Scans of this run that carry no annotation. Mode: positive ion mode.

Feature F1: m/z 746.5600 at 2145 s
mass: 184.0060 184.9899 185.9901 359.2119 386.1976 388.2260 605.5499 728.4493
height: 100 22 9 7 6 26 8 8

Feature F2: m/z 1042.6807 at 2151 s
mass: 538.5772 556.5331 557.4399 718.5698 880.6514 1024.7592 1025.6284 1042.6729
height: 21 100 4 22 31 5 5 12

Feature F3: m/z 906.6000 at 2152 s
mass: 283.0459 287.1060 565.3845 605.6494 606.6078 624.6651 628.6569 645.5566 646.6028 657.4611 721.9149 724.4687 740.4985 819.5934 821.5996 860.6656 864.0545 868.2699 877.6635 888.7245 889.7644 897.1329
height: 16 18 8 19 12 11 8 16 100 8 17 13 10 15 11 8 8 12 15 80 9 9

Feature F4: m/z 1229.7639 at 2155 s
mass: 366.1420 522.5975 540.5598 690.2778 702.5806 730.7400 743.6331 754.0010 827.6518 862.7347 864.5820 880.6176 918.6189 987.5582 1026.7671 1044.7537 1067.8733 1156.6886 1194.7776 1195.7936 1211.6423 1212.8328
height: 15 26 100 12 16 11 13 8 9 9 57 8 10 8 56 15 23 11 11 10 29 21

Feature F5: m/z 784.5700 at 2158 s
mass: 183.9858 184.9575 185.9600 599.5445 643.4751 725.5589 766.5387
height: 100 21 11 5 9 3 8

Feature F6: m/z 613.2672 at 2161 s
mass: 239.1436 327.2658 339.9436 501.2918 556.3579 557.3694 594.7433 595.5717 596.2321
height: 20 17 10 10 3 100 5 14 51

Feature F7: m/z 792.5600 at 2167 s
mass: 183.9776 605.5553 606.5579 607.5460 651.5065 774.5513
height: 22 13 19 100 14 6

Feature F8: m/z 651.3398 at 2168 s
mass: 183.9953 193.0865 277.2203 295.2182 321.9459 341.2636 356.9808 539.3422 594.2866 595.3449 632.5432 634.1896
height: 8 4 7 76 33 11 5 7 4 90 5 100

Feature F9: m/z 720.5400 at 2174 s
mass: 184.0229 185.0075 186.0202 336.1717 362.2018 364.2564 385.2355 702.5052
height: 100 28 12 51 5 5 24 14

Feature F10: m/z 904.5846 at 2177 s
mass: 184.1994 286.9270 577.6142 591.7052 603.5250 604.5338 605.6608 631.6620 644.5102 721.5760 768.6006 789.5766 792.8629 817.5995 819.6401 845.5137 846.2713 848.4962 872.5931 886.7014 887.7287 904.5754
height: 4 4 5 4 26 6 41 4 4 13 4 4 4 5 9 83 5 4 4 34 36 100

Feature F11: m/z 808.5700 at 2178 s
mass: 183.9856 184.9678 185.9709 537.3043 621.4286 649.4261 650.4219 666.4211 790.5922
height: 100 18 6 6 9 4 11 4 4

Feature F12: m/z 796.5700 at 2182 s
mass: 183.9645 184.9447 185.9581 436.2145 459.1672 523.3723 611.5015 655.5062 778.5518 779.5779
height: 100 21 10 7 10 4 3 12 8 7

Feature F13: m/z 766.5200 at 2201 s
mass: 184.0069 623.5278 624.5576 625.5156 626.1921 707.4717
height: 14 9 12 100 4 11

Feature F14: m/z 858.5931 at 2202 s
mass: 184.0185 184.9149 282.9425 577.5231 599.4969 659.7020 673.5828 674.5619 713.5488 771.5649 799.6588 840.6995 841.6729
height: 100 5 10 4 3 5 22 4 5 6 4 5 4

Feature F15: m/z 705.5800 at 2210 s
mass: 184.0382 185.0300 186.0152 687.5814
height: 100 33 13 20

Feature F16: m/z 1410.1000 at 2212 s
mass: 703.5726 704.5834 705.6991 706.5448 707.5496 717.6465 718.6194 720.5829 721.5681 887.6071 888.8889 889.6160 890.6135
height: 53 56 6 68 66 4 3 7 7 3 5 83 100

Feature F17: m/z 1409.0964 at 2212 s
mass: 703.5801 704.5851 705.6002 706.5515 717.6650 720.6521 887.6743 888.6827 889.6215
height: 61 10 8 78 4 8 4 8 100

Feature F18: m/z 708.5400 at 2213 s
mass: 184.0053 184.9983 185.9972
height: 100 32 13

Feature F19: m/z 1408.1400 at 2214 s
mass: 703.5482 704.5620 705.5599 718.5876 886.6470 887.6407 888.6385
height: 59 100 57 4 30 71 52

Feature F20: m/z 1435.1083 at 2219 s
mass: 703.5753 704.5906 731.6050 732.5532 746.5774 914.6730 915.6305
height: 58 5 6 77 9 7 100

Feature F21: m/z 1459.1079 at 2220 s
mass: 703.5637 756.5319 770.6486 939.5978
height: 52 72 8 100

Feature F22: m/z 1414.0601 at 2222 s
mass: 706.5725 707.5585 708.5433 720.5458 721.5824 722.5713 890.6626 891.6282 1355.0205
height: 58 100 60 8 14 8 6 5 6

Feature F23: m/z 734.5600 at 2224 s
mass: 183.9958 184.9948 185.9893 376.1987
height: 100 26 10 6

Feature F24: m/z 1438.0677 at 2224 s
mass: 704.6962 705.6237 706.5536 720.5516 732.5765 733.5833 734.5688 735.5843 746.5946 889.6912 915.7041 916.6514 917.6385 918.6324 1379.0100
height: 5 4 89 13 100 6 5 4 13 5 7 5 8 5 6

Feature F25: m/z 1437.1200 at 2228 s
mass: 703.5892 704.5976 705.6006 706.5485 707.5665 718.6794 730.5607 731.5668 732.5664 733.5945 734.5981 746.5848 747.6931 748.5615 915.6268 916.6613 917.6470 1377.9742
height: 35 53 31 12 11 3 13 11 38 72 48 4 10 6 39 100 80 4

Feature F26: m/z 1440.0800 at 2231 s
mass: 706.5275 707.5503 708.5370 720.6718 721.5748 722.5281 732.5734 733.5687 734.5620 746.5741 747.5786 748.6459 890.7344 916.6633 917.6653 1381.1110
height: 57 80 54 7 15 8 59 100 62 7 13 9 4 5 6 12

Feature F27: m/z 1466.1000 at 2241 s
mass: 706.6005 732.6121 733.6095 734.6016 746.6282 747.6409 748.6216 760.6296 916.7080 917.6869 1407.0933
height: 4 58 100 62 8 13 9 5 6 5 5

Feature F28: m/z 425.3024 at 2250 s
mass: 175.1292 203.1434 204.1318 233.1858 243.1001 257.0966 313.1729 368.2603 369.2604 397.3204 407.3014
height: 8 35 4 6 4 26 20 4 100 3 5

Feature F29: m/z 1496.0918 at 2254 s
mass: 706.5831 732.5607 746.5522 764.5746 778.6530 790.6717 915.7008 947.7206 1437.0415
height: 5 84 12 100 12 8 7 4 6

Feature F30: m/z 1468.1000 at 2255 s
mass: 703.6147 704.5864 732.5770 733.5581 734.5654 735.6296 736.5676 747.5584 748.6092 749.5927 750.5798 760.6732 761.6704 762.7147 764.5409 765.5490 779.6979 917.6956 918.6589 947.6667 948.7031 1409.0117
height: 18 12 20 75 100 77 28 9 11 10 3 5 5 4 17 17 4 4 7 16 22 12

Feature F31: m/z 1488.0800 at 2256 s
mass: 706.5588 707.5747 720.5525 730.6107 732.5897 733.5952 746.6612 754.5876 755.5577 756.5688 757.2657 758.6006 770.6648 781.6309 782.6024 783.5996 796.5938 939.6809 965.7207 1429.1564
height: 58 3 10 4 100 3 12 8 10 100 5 5 10 4 68 3 10 5 5 11

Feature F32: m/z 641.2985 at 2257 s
mass: 267.1995 339.9601 584.3135 585.3224 624.2110
height: 66 21 29 19 100

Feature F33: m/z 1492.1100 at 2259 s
mass: 732.5735 733.5703 734.5646 746.6961 747.5938 748.6746 758.5762 759.5966 760.5921 772.5880 773.5809 774.5856 916.7141 917.6720 942.6011 943.6117 1433.0333
height: 65 90 46 9 14 9 57 100 71 7 13 9 5 6 4 6 12

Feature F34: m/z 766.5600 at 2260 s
mass: 184.0190 184.9965 185.9999 525.2986 526.3908 623.5356 624.5477 625.5181 707.5013
height: 100 15 5 4 4 3 5 43 4

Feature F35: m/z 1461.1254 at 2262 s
mass: 703.5569 717.5759 728.5145 729.6284 732.5275 754.5449 755.5809 758.5441 772.6377 915.5760 941.5974
height: 54 3 5 10 8 4 5 73 10 9 100

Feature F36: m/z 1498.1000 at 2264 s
mass: 706.5287 707.6407 732.5439 733.5566 734.5798 746.6324 747.7690 748.6240 764.5413 765.5754 766.5570 778.6582 779.6702 780.5293 791.6702 792.7003 915.6492 916.7302 917.6509 948.6060 949.7716 1438.9966
height: 4 3 62 75 36 10 9 6 47 86 100 5 9 11 6 7 5 5 3 4 4 10

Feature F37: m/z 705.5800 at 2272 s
mass: 184.0047 185.0047 185.9772 687.6548
height: 100 28 12 16

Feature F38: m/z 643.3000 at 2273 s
mass: 267.1863 268.2092 269.2095 339.9894 340.9639 342.0145 626.1816
height: 39 13 13 4 5 11 100

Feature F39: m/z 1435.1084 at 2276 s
mass: 703.5577 717.6090 732.5488 733.3204 746.5814 915.6090
height: 55 4 73 4 8 100

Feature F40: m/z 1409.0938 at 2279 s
mass: 677.6125 703.5948 705.5876 706.5707 717.6296 720.6393 732.6667 733.6824 889.6356
height: 3 58 3 77 3 7 6 3 100

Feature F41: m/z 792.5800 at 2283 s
mass: 184.0148 184.9430 605.5793 606.5754 607.5820 623.5134 651.5508 733.4828
height: 100 9 7 8 48 5 13 4

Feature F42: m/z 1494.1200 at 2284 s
mass: 732.5493 733.5580 734.5738 735.5881 736.5737 746.5867 747.6080 748.7239 749.7014 758.5576 759.5756 760.5851 761.5942 762.5598 773.6307 774.6312 775.6292 791.6665 916.6722 918.7021 974.6890 1435.0658
height: 28 74 82 57 20 5 8 10 13 26 59 100 76 33 7 12 8 5 5 5 4 11

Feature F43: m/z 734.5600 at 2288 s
mass: 184.0250 185.0163 186.0210
height: 100 32 13

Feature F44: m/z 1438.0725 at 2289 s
mass: 706.5334 720.5720 732.5715 746.6105 889.6476 915.6611 1379.0826
height: 84 11 100 11 5 5 6

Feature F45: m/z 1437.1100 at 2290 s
mass: 678.6582 679.6775 685.6890 703.6420 704.5848 705.5638 706.8389 731.5509 732.5619 733.5778 734.5741 745.7694 747.6907 759.6631 915.6628 916.7130 917.7361 1378.1185
height: 8 9 4 38 75 43 4 4 49 82 44 3 7 14 41 100 55 6

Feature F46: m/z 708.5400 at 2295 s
mass: 184.0300 185.0238 186.0365
height: 100 31 13

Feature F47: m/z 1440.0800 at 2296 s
mass: 706.5498 707.5547 708.5511 720.6017 721.5340 722.6329 732.5802 733.5625 734.5823 746.6040 747.5983 748.5507 889.6508 890.5959 891.6892 916.5687 917.6309 1380.9941
height: 55 83 48 7 13 8 50 100 61 7 13 9 3 5 4 6 5 12

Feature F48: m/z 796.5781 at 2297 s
mass: 184.0158 184.9889 198.0416 459.3113 655.5895 737.4402 738.4516 778.5352
height: 100 5 14 3 4 43 5 4

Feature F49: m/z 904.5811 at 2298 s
mass: 476.4000 586.2007 602.2907 603.7404 605.6292 630.2374 644.6291 648.2237 721.5916 734.4902 745.9246 759.5680 769.5356 780.6094 802.5688 803.7167 817.6154 827.6487 844.7430 875.3784 886.5981 887.7525
height: 9 12 18 13 27 24 10 10 12 32 16 38 16 9 55 10 12 18 10 9 100 67

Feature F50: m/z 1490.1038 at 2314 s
mass: 732.5456 746.5871 758.5653 772.5436 783.6301 915.6971 941.6383 1431.1183
height: 89 14 100 16 4 6 6 7

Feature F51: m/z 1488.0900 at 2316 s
mass: 705.5964 706.5750 720.6656 730.6544 732.6266 756.5424 758.5743 782.5759 783.5898 796.6206 965.6444 966.6758 1429.0931
height: 8 75 11 3 6 5 4 100 12 13 12 11 8

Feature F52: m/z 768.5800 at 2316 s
mass: 184.0063 184.9917 185.9852 625.5148 627.5424
height: 100 25 9 4 23

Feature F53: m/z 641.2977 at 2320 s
mass: 267.1920 339.9536 622.8526 624.1898
height: 65 22 3 100

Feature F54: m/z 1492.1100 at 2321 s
mass: 732.5688 733.5675 734.5592 746.5626 747.5770 748.5813 758.5945 759.5759 760.5764 772.5934 773.5697 774.6569 916.6078 917.6201 942.7213 943.6530 1433.1171
height: 56 88 51 8 12 7 54 100 65 8 14 9 5 4 6 4 12

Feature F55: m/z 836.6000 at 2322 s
mass: 184.0345 185.0093 185.9972 651.5455
height: 100 21 5 45

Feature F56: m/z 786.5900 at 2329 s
mass: 184.0389 185.0311 186.0480 645.5508 743.5008
height: 100 26 10 8 8

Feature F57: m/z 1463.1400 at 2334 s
mass: 705.5940 719.7261 758.5771 759.6420 772.6600 941.6406 942.7446
height: 60 3 100 5 9 95 4

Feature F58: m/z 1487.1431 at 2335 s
mass: 704.6743 705.6045 719.6995 781.9797 782.5865 783.4538 784.6197 796.5690 965.6353 966.6167 967.6456 1428.0927
height: 4 60 4 5 100 7 4 9 96 4 5 3

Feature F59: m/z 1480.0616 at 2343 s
mass: 720.5908 721.6460 722.6608 732.7316 733.6328 734.6740 735.7071 736.6315 746.6063 747.6719 748.6373 758.6029 759.5780 760.6907 761.7527 772.7639 773.7281 774.7383 904.7213 905.6553 942.7120 1421.0955
height: 49 79 34 3 12 16 9 4 9 20 9 43 100 49 5 4 12 4 5 4 9 13

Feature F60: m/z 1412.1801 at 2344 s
mass: 705.6397 706.6207 707.6175 720.7069 888.6735 889.6710 890.6641
height: 56 100 58 5 17 52 42

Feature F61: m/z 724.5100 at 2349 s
mass: 359.2559 360.2471 361.2534 364.2509 365.2532 366.2565 583.5439 668.3749 706.5362
height: 17 31 22 71 100 53 5 12 35

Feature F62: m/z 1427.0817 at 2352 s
mass: 705.5190 706.6107 707.6375 718.5977 719.6985 720.6357 721.6151 722.6665 734.6432 735.7886 736.6187 792.6927 889.7803 903.6483 904.6071 905.7233 1244.1931 1368.1385
height: 48 89 38 3 7 44 100 30 14 13 8 3 8 32 99 47 4 3

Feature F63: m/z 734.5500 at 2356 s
mass: 184.0348 185.0226 186.0117
height: 100 29 11

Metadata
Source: Homo sapiens
Acquired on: LTQ Orbitrap Velos
Preparation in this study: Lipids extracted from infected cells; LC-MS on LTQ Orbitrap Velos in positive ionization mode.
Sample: treatment: mock infection; strain: 2B4; material: cells; dose: MOI 5; method: lipidomics, positive ionization, LTQ Orbitrap Velos; time: 36 h post-infection
Study: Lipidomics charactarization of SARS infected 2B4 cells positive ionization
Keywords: proteomics
Accession: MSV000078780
